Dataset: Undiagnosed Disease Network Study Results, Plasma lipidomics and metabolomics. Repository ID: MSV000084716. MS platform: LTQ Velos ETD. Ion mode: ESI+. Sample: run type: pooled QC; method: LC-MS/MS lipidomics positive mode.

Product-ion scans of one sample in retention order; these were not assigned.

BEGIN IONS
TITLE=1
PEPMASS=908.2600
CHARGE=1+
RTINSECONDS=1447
149.045 74
221.085 98
225.043 52
239.095 37
281.051 64
285.010 35
299.062 43
341.018 77
342.019 35
343.016 35
355.071 100
356.071 51
357.068 60
359.029 70
360.029 31
361.027 36
429.089 30
431.087 22
END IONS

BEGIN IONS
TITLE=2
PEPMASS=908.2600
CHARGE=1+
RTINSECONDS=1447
221.142 5
267.021 5
281.043 12
283.095 5
340.993 21
342.001 9
343.002 13
355.078 53
356.067 30
357.068 33
358.993 5
429.085 100
430.090 68
431.094 88
503.173 5
504.183 5
505.223 7
891.035 17
END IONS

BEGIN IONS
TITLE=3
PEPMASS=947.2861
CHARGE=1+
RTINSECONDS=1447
544.023 23
548.519 47
597.519 24
691.882 31
830.810 28
837.989 35
844.726 25
852.552 25
865.010 33
886.803 28
887.813 40
889.957 53
898.290 32
910.992 24
911.856 36
912.854 27
929.379 100
929.987 96
END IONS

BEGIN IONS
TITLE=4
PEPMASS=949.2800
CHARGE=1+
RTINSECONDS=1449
387.271 24
457.531 21
499.349 22
503.714 28
704.639 17
816.593 21
831.896 35
837.903 60
838.852 52
863.773 79
866.785 25
888.610 27
889.752 54
904.565 32
911.804 28
919.057 100
931.276 23
932.799 32
END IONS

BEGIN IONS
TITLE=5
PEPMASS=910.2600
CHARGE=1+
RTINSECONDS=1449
149.045 90
221.085 100
223.081 40
225.044 49
281.051 52
283.049 33
299.062 36
341.019 52
342.018 41
343.016 74
355.071 72
356.072 62
357.069 91
358.070 40
359.032 46
360.030 39
361.027 65
431.087 34
END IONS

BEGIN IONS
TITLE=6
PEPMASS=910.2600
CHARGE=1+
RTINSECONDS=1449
282.001 6
283.109 8
341.090 13
342.044 10
343.051 19
344.054 7
355.066 30
356.070 27
357.090 50
358.091 17
359.071 15
429.091 41
430.094 50
431.114 100
432.109 49
433.068 39
505.157 7
893.059 22
END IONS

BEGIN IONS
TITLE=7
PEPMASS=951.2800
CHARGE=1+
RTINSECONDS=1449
342.173 17
548.292 22
549.332 29
685.762 22
777.954 23
837.916 18
839.989 29
863.071 24
863.971 18
866.075 28
891.604 85
892.798 48
911.383 16
915.920 20
921.626 25
933.628 100
935.184 41
941.386 27
END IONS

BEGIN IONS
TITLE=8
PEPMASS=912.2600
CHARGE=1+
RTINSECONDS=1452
124.992 28
150.029 29
184.073 100
283.049 49
304.377 32
333.868 28
343.018 48
344.013 31
355.068 43
356.074 38
357.068 99
359.059 36
361.034 30
363.031 27
404.980 32
432.097 28
433.080 51
451.025 30
END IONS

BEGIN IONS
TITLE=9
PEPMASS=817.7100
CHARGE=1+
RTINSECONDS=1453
184.057 100
185.072 31
186.058 9
799.786 26
END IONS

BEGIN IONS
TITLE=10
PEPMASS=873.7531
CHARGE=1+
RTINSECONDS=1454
184.130 15
518.954 23
556.762 11
599.611 19
633.962 15
634.614 12
635.539 69
690.535 51
813.937 29
814.758 41
815.721 19
837.824 76
838.825 39
839.779 13
844.714 22
855.129 41
855.967 100
856.754 47
END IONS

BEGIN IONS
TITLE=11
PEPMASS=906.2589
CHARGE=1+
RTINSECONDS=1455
147.066 9
149.045 45
184.074 96
185.077 10
207.033 9
221.085 66
225.043 35
239.096 24
267.000 11
281.052 52
285.010 26
299.062 40
341.018 71
355.071 100
359.029 64
400.985 18
415.037 19
429.089 29
END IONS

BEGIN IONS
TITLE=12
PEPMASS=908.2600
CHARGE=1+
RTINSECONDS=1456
149.045 88
221.085 100
225.043 56
239.095 31
281.051 51
285.010 41
299.062 55
341.018 68
342.019 34
343.016 36
355.071 79
356.071 47
357.068 57
359.029 72
360.029 32
361.026 38
429.089 29
431.086 27
END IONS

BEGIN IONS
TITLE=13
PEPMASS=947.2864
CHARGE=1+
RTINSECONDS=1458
605.643 13
657.304 30
748.758 13
817.069 41
817.858 97
837.853 100
838.749 51
863.935 35
864.821 22
888.809 18
889.715 38
890.831 28
912.864 17
913.872 17
919.142 15
930.904 45
931.893 54
932.938 15
END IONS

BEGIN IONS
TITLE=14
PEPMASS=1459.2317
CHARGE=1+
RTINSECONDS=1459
837.388 13
840.096 14
978.696 13
1161.132 11
1216.152 11
1247.273 11
1249.240 39
1298.035 11
1321.844 42
1323.041 72
1323.819 14
1337.142 61
1353.223 18
1392.151 11
1411.355 100
1424.748 18
1425.409 58
1427.042 12
END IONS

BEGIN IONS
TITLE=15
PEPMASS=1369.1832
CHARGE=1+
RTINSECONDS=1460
1249.108 10
1337.032 100
1337.973 3
1352.496 3
1353.137 11
END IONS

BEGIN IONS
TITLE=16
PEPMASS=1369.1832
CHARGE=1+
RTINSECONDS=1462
1247.323 3
1248.123 12
1261.943 2
1336.035 100
1337.023 3
1351.970 11
END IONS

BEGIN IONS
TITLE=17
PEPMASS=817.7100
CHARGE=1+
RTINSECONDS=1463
184.056 100
185.064 23
186.043 9
693.816 2
798.985 3
799.874 27
END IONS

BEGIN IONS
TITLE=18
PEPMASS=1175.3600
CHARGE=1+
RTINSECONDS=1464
905.341 4
1113.254 3
1125.754 4
1126.774 29
1127.408 100
END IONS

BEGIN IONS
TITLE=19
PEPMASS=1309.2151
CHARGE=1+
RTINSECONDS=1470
1101.180 2
1115.132 3
1188.371 6
1189.189 24
1203.115 3
1277.104 100
1292.573 9
1293.250 23
END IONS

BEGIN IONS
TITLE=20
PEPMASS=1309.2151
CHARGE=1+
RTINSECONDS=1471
1100.213 4
1113.408 2
1114.283 5
1187.407 8
1188.244 34
1202.350 3
1274.915 3
1275.655 24
1276.421 100
1292.143 44
1292.800 2
END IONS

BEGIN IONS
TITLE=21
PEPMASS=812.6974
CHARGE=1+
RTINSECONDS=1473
125.000 4
184.074 100
185.077 7
264.269 18
278.284 2
282.279 2
339.290 7
753.750 2
END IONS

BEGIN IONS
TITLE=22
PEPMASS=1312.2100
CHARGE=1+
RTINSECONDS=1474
1102.182 2
1103.047 5
1117.219 5
1190.288 11
1191.254 36
1205.245 4
1277.573 4
1279.071 100
1294.133 13
1295.166 46
END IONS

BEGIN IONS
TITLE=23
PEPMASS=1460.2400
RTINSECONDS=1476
385.176 17
485.410 18
633.409 14
1038.906 14
1147.189 33
1175.279 13
1235.224 40
1249.142 51
1323.053 100
1336.682 43
1372.239 30
1383.146 19
1401.002 25
1411.172 41
1416.193 26
1424.649 67
1425.263 34
1442.077 62
END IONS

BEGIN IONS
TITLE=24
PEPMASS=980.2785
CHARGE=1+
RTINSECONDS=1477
147.066 16
149.045 74
167.056 11
207.033 17
221.085 91
225.043 59
239.095 31
266.999 13
281.052 100
285.010 33
299.062 84
341.018 93
344.977 19
355.071 96
359.029 77
400.985 16
415.037 44
429.089 26
END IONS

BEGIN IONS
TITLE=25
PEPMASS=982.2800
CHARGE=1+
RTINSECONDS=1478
149.045 97
221.084 91
222.084 27
225.043 56
239.095 36
281.051 100
282.051 31
299.062 84
300.063 23
341.018 76
342.018 25
343.016 36
355.071 77
356.072 33
357.068 27
359.029 61
361.027 29
415.036 33
END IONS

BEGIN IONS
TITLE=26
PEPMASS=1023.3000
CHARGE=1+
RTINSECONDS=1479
252.963 23
492.475 25
518.258 23
525.373 20
575.422 28
743.702 24
765.917 29
769.801 23
794.058 19
867.717 23
880.523 25
943.843 38
952.102 20
964.254 18
966.890 24
992.708 36
1005.325 100
1013.950 17
END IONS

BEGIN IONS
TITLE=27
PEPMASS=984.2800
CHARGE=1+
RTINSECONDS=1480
281.086 64
281.998 33
283.037 56
343.081 25
355.054 35
356.062 24
357.039 39
429.113 50
430.113 70
431.075 98
432.133 50
433.184 45
503.071 22
504.130 45
505.113 100
506.089 58
507.101 43
967.405 26
END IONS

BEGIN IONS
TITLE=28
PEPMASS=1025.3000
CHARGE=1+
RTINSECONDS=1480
337.302 23
353.209 37
576.620 28
633.459 33
660.529 36
740.981 26
851.674 26
910.747 32
925.964 33
928.060 26
936.469 23
962.621 32
965.812 100
983.839 30
1006.787 46
1007.465 67
1008.865 28
1019.795 23
END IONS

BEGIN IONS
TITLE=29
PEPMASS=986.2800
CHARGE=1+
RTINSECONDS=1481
281.059 36
282.104 29
283.072 58
284.084 25
357.127 44
358.141 30
359.098 27
429.139 28
430.171 38
431.149 100
432.158 75
433.117 76
504.204 25
505.176 63
506.196 64
507.195 76
508.155 28
969.454 27
END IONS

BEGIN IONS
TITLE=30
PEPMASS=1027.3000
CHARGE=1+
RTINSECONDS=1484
145.103 15
149.045 25
176.805 15
184.073 100
196.238 13
210.881 13
223.064 16
281.053 30
292.101 12
299.060 19
345.340 13
353.409 14
353.962 16
355.071 24
359.033 21
582.496 15
655.659 15
989.206 14
END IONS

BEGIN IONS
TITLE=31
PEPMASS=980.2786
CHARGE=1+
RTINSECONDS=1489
147.066 13
149.045 73
167.055 14
207.031 10
221.085 92
225.043 52
239.095 30
281.051 100
285.010 31
299.062 85
326.967 12
341.018 78
344.977 19
355.071 78
359.029 76
400.985 17
415.038 39
429.089 22
END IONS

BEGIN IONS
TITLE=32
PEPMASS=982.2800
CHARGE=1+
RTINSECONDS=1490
149.045 78
221.085 100
225.043 54
239.094 42
281.052 65
283.050 22
299.061 45
341.018 47
342.016 34
355.069 62
356.067 32
359.031 43
360.027 18
377.702 16
411.822 16
415.039 43
576.487 22
662.427 16
END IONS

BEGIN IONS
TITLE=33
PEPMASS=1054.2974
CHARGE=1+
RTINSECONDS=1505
147.066 15
149.045 76
221.085 93
222.085 18
225.043 50
239.095 31
281.051 82
282.052 28
285.010 35
299.062 65
300.062 22
341.018 49
342.019 26
355.070 100
356.071 43
359.029 54
360.029 24
415.038 26
END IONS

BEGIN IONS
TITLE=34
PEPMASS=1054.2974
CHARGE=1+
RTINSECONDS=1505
147.065 9
149.045 59
207.032 10
221.085 79
225.043 50
239.095 28
266.998 13
281.051 81
285.010 35
299.062 70
326.966 10
341.018 54
344.977 17
355.070 100
359.029 50
400.984 17
415.037 39
429.090 13
END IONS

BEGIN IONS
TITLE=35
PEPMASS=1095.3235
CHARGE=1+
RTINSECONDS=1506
327.251 23
457.371 22
649.786 20
759.504 27
761.954 27
787.753 18
822.114 23
854.357 25
907.108 24
907.917 27
960.468 38
964.852 18
977.971 22
1036.452 49
1038.161 44
1040.165 21
1064.670 34
1078.218 100
END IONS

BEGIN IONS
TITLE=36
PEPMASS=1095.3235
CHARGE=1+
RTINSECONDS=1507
642.774 56
724.754 44
747.780 33
915.804 51
921.947 32
940.062 39
963.795 25
982.094 27
1007.808 85
1010.425 63
1011.035 87
1020.884 29
1029.466 97
1032.614 100
1035.098 55
1035.900 48
1040.892 53
1078.221 35
END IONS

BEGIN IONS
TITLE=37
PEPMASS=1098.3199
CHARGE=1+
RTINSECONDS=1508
568.218 46
582.512 19
797.951 24
802.676 19
816.702 20
879.017 29
890.219 50
969.158 22
988.165 56
993.852 19
1013.982 22
1024.306 30
1038.172 52
1039.978 23
1052.539 53
1081.324 100
1084.713 20
1086.040 29
END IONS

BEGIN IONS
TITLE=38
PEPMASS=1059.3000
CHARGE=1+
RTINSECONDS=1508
149.045 100
221.085 97
222.085 38
223.081 43
225.043 61
281.052 67
282.052 46
283.049 49
285.009 37
299.063 56
300.064 40
301.059 48
343.016 46
355.071 51
356.071 54
357.068 75
358.068 40
361.027 38
END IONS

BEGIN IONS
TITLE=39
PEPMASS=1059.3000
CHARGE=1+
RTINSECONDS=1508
281.033 36
282.041 28
283.059 31
355.102 71
356.089 70
357.063 100
358.064 59
359.100 30
429.090 26
430.134 32
431.104 52
432.088 39
433.152 19
504.162 28
505.160 39
506.143 37
507.170 25
1042.185 44
END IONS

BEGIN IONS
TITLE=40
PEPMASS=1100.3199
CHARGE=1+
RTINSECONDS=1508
280.848 49
355.142 61
429.120 100
522.969 26
782.909 24
888.070 29
926.010 26
999.706 33
1012.270 29
1013.220 76
1015.054 60
1040.032 28
1057.943 32
1064.330 34
1074.295 28
1075.079 32
1081.656 93
1082.803 71
END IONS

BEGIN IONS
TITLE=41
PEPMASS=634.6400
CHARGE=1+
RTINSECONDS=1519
264.329 38
265.317 42
266.295 17
282.307 5
283.297 5
284.331 2
369.449 4
603.744 8
604.727 12
615.704 56
616.695 100
617.378 3
END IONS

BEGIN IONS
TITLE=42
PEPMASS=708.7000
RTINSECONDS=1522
311.375 7
409.287 6
411.406 19
435.524 6
437.351 9
452.415 5
631.542 6
632.662 38
648.495 17
650.643 88
651.684 5
662.492 6
663.483 18
672.699 5
673.554 8
689.650 7
690.686 100
691.491 41
END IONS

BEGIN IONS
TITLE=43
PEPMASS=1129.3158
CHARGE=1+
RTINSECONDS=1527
149.045 91
221.085 100
222.085 20
225.043 71
239.096 37
281.052 74
282.051 24
285.010 39
299.062 62
300.062 20
341.018 68
342.018 22
355.071 83
356.072 33
357.069 28
359.029 62
360.030 20
415.038 22
END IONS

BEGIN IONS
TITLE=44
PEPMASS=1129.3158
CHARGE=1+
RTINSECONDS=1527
149.045 82
207.033 20
221.085 100
225.043 74
239.095 35
281.052 84
282.052 26
285.010 43
299.062 71
300.063 20
341.019 71
342.019 27
355.071 89
356.071 45
359.029 65
360.029 29
400.986 22
415.038 27
END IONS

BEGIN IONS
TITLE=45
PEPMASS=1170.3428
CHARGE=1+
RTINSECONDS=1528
313.095 23
492.476 32
576.625 41
592.589 38
655.855 27
842.612 36
855.082 30
861.392 20
925.059 22
934.129 22
1002.304 21
1075.051 21
1079.437 20
1111.151 54
1127.792 25
1152.450 55
1153.399 100
1154.419 34
END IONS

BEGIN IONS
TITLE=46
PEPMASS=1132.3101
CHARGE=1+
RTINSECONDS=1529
149.045 100
221.085 90
222.085 32
223.081 30
225.044 78
239.095 38
281.051 61
283.048 30
285.009 49
299.062 61
301.059 29
341.018 45
343.016 38
355.070 70
356.071 35
357.070 46
359.030 43
361.027 38
END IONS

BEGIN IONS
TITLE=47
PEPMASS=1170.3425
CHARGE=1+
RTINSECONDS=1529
643.667 17
719.773 83
890.611 72
952.924 30
1023.081 35
1050.019 60
1070.883 22
1110.211 68
1112.270 100
1136.685 36
1147.769 25
1152.483 98
1153.219 53
END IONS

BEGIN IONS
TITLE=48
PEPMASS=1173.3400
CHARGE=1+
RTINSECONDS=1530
636.802 70
742.486 38
767.052 23
769.730 46
866.967 54
911.816 36
922.753 23
973.468 29
1070.881 28
1113.135 35
1113.976 50
1115.104 40
1115.819 41
1120.135 100
1130.802 30
1146.654 31
1158.724 34
1163.783 27
END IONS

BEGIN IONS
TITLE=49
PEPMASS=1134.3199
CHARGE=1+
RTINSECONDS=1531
281.063 19
283.047 25
343.032 25
355.118 45
356.112 47
357.108 84
358.101 42
359.100 32
429.141 42
430.160 50
431.133 100
432.124 65
433.137 49
505.213 27
506.173 19
507.142 25
1116.647 21
1117.517 34
END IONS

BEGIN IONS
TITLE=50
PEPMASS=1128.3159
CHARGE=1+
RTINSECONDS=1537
147.066 15
149.045 68
207.033 16
221.085 83
225.043 61
239.095 32
266.999 16
281.052 70
285.010 44
299.062 59
326.966 9
341.019 64
344.978 17
355.071 100
359.029 66
400.986 21
415.038 28
429.090 17
END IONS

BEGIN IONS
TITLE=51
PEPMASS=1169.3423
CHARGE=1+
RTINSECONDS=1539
727.748 13
753.672 100
986.806 13
1043.024 11
1066.729 10
1082.104 15
1085.101 11
1110.107 12
1111.123 11
1112.192 29
1113.580 12
1126.198 16
1132.727 17
1133.798 13
1137.553 9
1140.202 10
1151.925 37
1153.067 68
END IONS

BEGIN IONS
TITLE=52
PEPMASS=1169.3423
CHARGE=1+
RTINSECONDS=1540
753.819 37
941.232 12
942.154 11
999.535 14
1028.873 12
1067.063 14
1084.640 23
1107.158 14
1109.184 65
1110.015 21
1111.125 27
1112.057 14
1122.936 14
1125.637 12
1133.237 16
1134.212 14
1151.114 100
1152.072 78
END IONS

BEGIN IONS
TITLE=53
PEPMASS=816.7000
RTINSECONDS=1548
184.070 4
517.499 4
518.504 9
519.503 14
520.512 13
521.495 12
597.586 2
598.580 10
599.562 17
600.710 3
601.588 3
675.733 3
781.742 8
799.035 10
799.795 100
END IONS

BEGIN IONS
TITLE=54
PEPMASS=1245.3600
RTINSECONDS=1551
722.289 53
844.006 26
845.683 87
1106.070 74
1181.786 45
1209.559 78
1211.875 100
1227.111 29
END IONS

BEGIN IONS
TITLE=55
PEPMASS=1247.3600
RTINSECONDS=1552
267.094 73
770.119 86
808.690 57
939.320 43
990.667 63
992.838 88
1020.984 49
1082.708 100
1128.973 94
1136.194 89
1159.918 50
1173.053 74
1174.140 39
1209.127 46
1212.957 69
1217.803 39
1229.845 87
1242.636 48
END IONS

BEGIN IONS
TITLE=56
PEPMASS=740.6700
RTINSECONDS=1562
439.437 17
440.429 38
441.406 31
465.410 4
466.451 10
467.429 12
494.477 7
495.465 8
521.505 8
522.526 31
523.502 38
550.580 5
551.570 8
578.588 5
579.586 8
704.762 11
722.773 100
723.678 16
END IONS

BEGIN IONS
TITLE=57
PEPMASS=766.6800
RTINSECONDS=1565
466.423 26
467.465 63
468.459 100
469.461 84
491.529 9
492.455 26
493.464 30
519.494 10
520.522 41
521.620 49
548.527 33
549.562 43
576.549 25
577.599 38
605.630 8
748.935 15
749.730 36
766.681 27
END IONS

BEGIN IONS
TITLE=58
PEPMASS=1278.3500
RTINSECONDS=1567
281.030 34
282.030 12
283.040 9
325.070 12
341.061 27
342.112 12
355.093 96
356.070 47
357.065 29
429.105 100
430.118 39
431.072 39
503.123 48
504.125 32
505.196 30
1245.004 11
1260.730 9
1261.403 27
END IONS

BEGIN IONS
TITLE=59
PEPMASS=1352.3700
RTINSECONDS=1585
281.093 23
325.074 13
327.071 7
341.105 32
342.085 13
355.072 93
356.065 30
357.079 23
359.002 10
415.041 7
429.098 100
430.117 45
431.104 31
503.150 40
504.234 23
505.238 20
1334.737 8
1335.474 11
END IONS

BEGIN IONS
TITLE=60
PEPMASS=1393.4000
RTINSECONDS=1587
429.471 27
730.818 50
747.697 30
901.213 60
942.891 41
1076.031 28
1112.953 16
1206.930 31
1253.782 49
1305.558 49
1318.001 21
1330.350 35
1337.000 100
1344.890 90
1358.002 16
1363.248 80
1374.542 66
1375.222 60
END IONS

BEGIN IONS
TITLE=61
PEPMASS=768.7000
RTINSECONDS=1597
467.500 47
468.496 100
469.473 71
493.475 15
494.493 43
495.475 44
496.503 13
497.491 11
521.565 21
522.528 54
523.521 57
549.515 13
550.574 51
551.575 55
578.595 23
579.574 30
750.828 92
751.766 40
END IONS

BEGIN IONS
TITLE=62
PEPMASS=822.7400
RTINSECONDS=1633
521.574 31
522.576 77
523.553 100
524.564 54
525.541 49
547.559 14
548.579 51
549.558 67
550.571 28
551.579 29
575.606 12
576.607 41
577.556 55
578.584 10
579.594 12
604.650 21
605.627 33
805.755 47
END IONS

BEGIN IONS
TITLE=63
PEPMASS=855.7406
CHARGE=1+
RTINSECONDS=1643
313.333 3
525.501 8
543.475 5
563.518 3
573.549 5
575.568 3
577.546 4
581.549 3
599.550 100
601.589 3
615.527 3
729.685 3
743.700 5
757.703 5
771.709 3
837.804 31
END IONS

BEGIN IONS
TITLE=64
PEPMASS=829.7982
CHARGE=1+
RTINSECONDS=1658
523.660 48
524.554 21
570.714 100
571.446 62
812.875 6
813.824 5
END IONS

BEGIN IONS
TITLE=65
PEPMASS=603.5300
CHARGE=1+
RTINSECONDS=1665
135.171 13
246.300 10
247.306 24
263.332 26
264.278 28
265.299 100
266.274 27
319.334 49
320.334 57
321.335 34
339.365 36
340.380 20
510.558 14
528.566 38
529.585 22
546.582 40
547.529 15
584.596 13
END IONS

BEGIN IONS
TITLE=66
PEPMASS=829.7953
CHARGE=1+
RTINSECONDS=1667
94.867 4
125.133 5
225.220 8
247.002 5
272.296 6
276.937 5
299.871 5
302.809 5
376.362 4
432.888 5
523.471 51
564.738 5
570.548 100
657.395 5
738.240 5
END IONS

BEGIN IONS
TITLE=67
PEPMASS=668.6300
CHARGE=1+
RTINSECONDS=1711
283.309 28
369.431 50
370.423 100
371.419 85
608.497 2
650.672 25
651.725 19
END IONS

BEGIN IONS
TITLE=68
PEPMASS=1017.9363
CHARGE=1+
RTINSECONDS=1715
243.296 2
259.284 2
369.400 100
493.489 9
565.571 7
647.688 28
649.675 62
661.673 3
729.801 5
737.823 3
END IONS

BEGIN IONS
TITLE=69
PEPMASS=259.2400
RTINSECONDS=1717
95.111 17
105.139 6
107.109 9
109.136 16
119.087 20
121.094 11
133.104 43
135.116 14
147.114 80
149.186 31
151.135 7
161.132 34
163.143 28
175.168 44
177.156 27
189.177 45
203.181 100
217.196 17
END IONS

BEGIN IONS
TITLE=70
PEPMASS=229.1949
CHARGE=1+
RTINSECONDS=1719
95.125 33
107.121 14
111.153 6
119.060 48
121.149 31
133.120 70
135.053 67
145.176 36
147.108 100
159.119 71
161.207 20
169.069 6
173.148 98
183.184 6
187.145 56
201.155 84
211.092 12
227.113 5
END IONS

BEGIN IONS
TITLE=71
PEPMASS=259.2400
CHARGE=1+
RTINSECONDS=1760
95.117 17
105.113 9
109.079 19
119.105 15
121.151 11
133.095 38
135.150 15
149.148 26
151.136 9
161.135 31
163.174 31
165.161 9
175.157 36
177.170 23
189.182 41
203.195 100
217.255 12
231.167 17
END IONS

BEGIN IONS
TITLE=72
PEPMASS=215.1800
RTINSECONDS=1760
93.072 5
107.125 18
119.098 40
121.081 42
131.132 11
133.035 70
145.127 43
147.163 17
155.142 3
159.090 100
173.146 45
187.159 65
197.093 13
END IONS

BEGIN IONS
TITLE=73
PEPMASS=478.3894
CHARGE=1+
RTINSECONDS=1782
337.341 6
365.308 4
391.280 5
393.215 8
394.122 4
418.322 8
419.228 12
420.198 7
421.142 9
432.330 4
433.468 3
434.269 4
435.239 4
442.302 4
443.287 8
460.359 33
461.303 40
478.393 100
END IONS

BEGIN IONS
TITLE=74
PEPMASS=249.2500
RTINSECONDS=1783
118.131 28
132.130 100
189.205 2
207.051 2
231.164 10
END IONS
